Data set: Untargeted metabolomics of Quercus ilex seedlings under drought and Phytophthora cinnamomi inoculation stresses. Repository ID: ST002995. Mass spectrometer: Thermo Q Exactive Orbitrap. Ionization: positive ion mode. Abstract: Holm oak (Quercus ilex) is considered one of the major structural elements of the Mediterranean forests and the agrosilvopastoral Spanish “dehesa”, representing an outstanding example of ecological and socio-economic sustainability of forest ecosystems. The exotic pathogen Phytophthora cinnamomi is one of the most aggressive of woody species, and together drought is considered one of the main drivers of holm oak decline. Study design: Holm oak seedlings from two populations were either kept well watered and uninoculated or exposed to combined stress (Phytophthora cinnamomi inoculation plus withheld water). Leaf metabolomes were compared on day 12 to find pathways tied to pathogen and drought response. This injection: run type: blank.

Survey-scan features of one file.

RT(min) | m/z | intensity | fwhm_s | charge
4.74 | 141.0024 | 2.7e5 | 8 | -
4.74 | 151.0074 | 2.4e5 | 9 | -
4.75 | 127.0751 | 3.7e5 | 3 | -
4.77 | 127.0751 | 3.8e5 | 6 | -
4.80 | 163.9836 | 2.9e5 | 7 | -
4.83 | 334.2220 | 2.5e5 | 5 | -
4.84 | 88.0836 | 4.1e5 | 121 | -
4.84 | 141.0024 | 3.1e5 | 13 | -
4.84 | 157.9776 | 2.3e5 | 215 | -
4.86 | 149.0231 | 6.1e5 | 35 | -
4.86 | 153.0544 | 4.7e5 | 7 | -
4.89 | 163.9835 | 2.4e5 | 2 | -
4.90 | 127.0751 | 4.0e5 | 5 | -
4.90 | 239.0886 | 2.9e5 | 12 | -
4.91 | 163.9825 | 2.4e5 | 11 | -
4.93 | 432.2797 | 2.1e6 | 2 | 1
4.93 | 437.2350 | 7.6e5 | 3 | 1
4.93 | 415.2531 | 4.4e5 | 2 | -
4.93 | 153.0544 | 4.6e5 | 3 | -
4.93 | 446.2590 | 3.4e5 | 2 | -
4.96 | 127.0751 | 3.7e5 | 4 | -
4.99 | 170.1172 | 6.7e5 | 3 | -
4.99 | 210.1095 | 5.2e5 | 2 | -
4.99 | 153.0544 | 4.3e5 | 3 | -
5.00 | 188.1278 | 4.7e5 | 3 | -
5.02 | 172.1329 | 1.1e6 | 5 | -
5.02 | 127.0750 | 3.2e5 | 2 | -
5.03 | 194.1149 | 9.0e5 | 4 | -
5.03 | 153.0544 | 4.4e5 | 4 | -
5.03 | 226.1409 | 3.8e5 | 5 | -
5.03 | 141.0022 | 2.5e5 | 1 | -
5.03 | 163.9836 | 2.8e5 | 12 | -
5.05 | 127.0751 | 3.5e5 | 3 | -
5.09 | 159.0650 | 6.5e5 | 9 | -
5.09 | 241.0678 | 7.7e5 | 9 | -
5.09 | 236.1125 | 5.8e5 | 9 | -
5.09 | 151.0074 | 2.7e5 | 17 | -
5.10 | 163.9707 | 3.1e5 | 39 | -
5.10 | 120.9944 | 4.7e5 | 274 | -
5.12 | 163.9832 | 2.7e5 | 5 | -
5.13 | 153.0544 | 4.3e5 | 4 | -
5.13 | 149.0230 | 5.8e5 | 6 | -
5.15 | 194.0073 | 1.3e6 | 320 | -
5.16 | 476.3059 | 1.3e6 | 3 | 1
5.16 | 481.2613 | 6.0e5 | 2 | 1
5.16 | 459.2794 | 3.0e5 | 2 | -
5.16 | 490.2851 | 2.7e5 | 3 | -
5.16 | 183.0860 | 2.1e5 | 2 | -
5.16 | 165.0754 | 2.1e5 | 10 | -
5.17 | 141.0024 | 2.7e5 | 11 | -
5.17 | 149.0230 | 5.3e5 | 5 | -
5.19 | 163.9833 | 2.9e5 | 5 | -
5.20 | 151.0074 | 2.4e5 | 5 | -
5.23 | 197.0778 | 3.7e5 | 11 | -
5.24 | 149.0230 | 6.4e5 | 3 | -
5.25 | 127.0751 | 4.1e5 | 12 | -
5.25 | 155.0700 | 2.8e5 | 4 | -
5.28 | 149.0230 | 5.5e5 | 2 | -
5.31 | 153.0543 | 4.4e5 | 1 | -
5.32 | 141.0023 | 2.3e5 | 3 | -
5.33 | 127.0751 | 3.9e5 | 4 | -
5.33 | 181.0284 | 1.4e6 | 326 | -
5.33 | 197.0105 | 2.2e5 | 185 | -
5.35 | 153.0543 | 4.4e5 | 3 | -
5.36 | 149.0343 | 4.8e5 | 46 | -
5.36 | 525.2873 | 3.6e5 | 3 | -
5.36 | 503.3054 | 2.2e5 | 2 | -
5.36 | 520.3321 | 8.9e5 | 3 | 1
5.36 | 247.9739 | 7.6e5 | 231 | -
5.36 | 141.0022 | 2.6e5 | 2 | -
5.38 | 163.9835 | 2.6e5 | 21 | -
5.39 | 153.0544 | 4.6e5 | 4 | -
5.39 | 195.0652 | 2.9e5 | 11 | -
5.39 | 142.9610 | 2.1e5 | 6 | -
5.39 | 151.0074 | 3.1e5 | 3 | -
5.39 | 198.0068 | 2.6e5 | 215 | -
5.39 | 141.0024 | 2.6e5 | 10 | -
5.39 | 155.0681 | 2.1e5 | 17 | -
5.40 | 197.0026 | 2.8e5 | 196 | -
5.41 | 127.0751 | 3.7e5 | 8 | -
5.41 | 149.0230 | 5.4e5 | 3 | -
5.42 | 197.0062 | 7.4e5 | 286 | -
5.42 | 155.0698 | 2.3e5 | 28 | -
5.43 | 185.0570 | 3.1e5 | 10 | -
5.44 | 153.0544 | 4.1e5 | 5 | -
5.44 | 195.0650 | 2.3e5 | 2 | -
5.45 | 266.9338 | 2.9e5 | 221 | -
5.46 | 109.0646 | 3.1e5 | 49 | -
5.47 | 168.0076 | 1.5e6 | 346 | -
5.47 | 149.0230 | 6.0e5 | 4 | -
5.47 | 346.8908 | 2.3e5 | 242 | -
5.48 | 189.0882 | 2.9e5 | 3 | -
5.49 | 163.0751 | 1.3e6 | 11 | -
5.52 | 127.0751 | 3.8e5 | 6 | -
5.54 | 564.3583 | 4.9e5 | 3 | 1
5.54 | 569.3136 | 2.1e5 | 2 | -
5.54 | 143.1064 | 3.2e5 | 468 | -
5.56 | 141.0024 | 2.6e5 | 23 | -
5.56 | 98.9855 | 2.5e5 | 4 | -
5.57 | 107.0853 | 2.1e5 | 34 | -
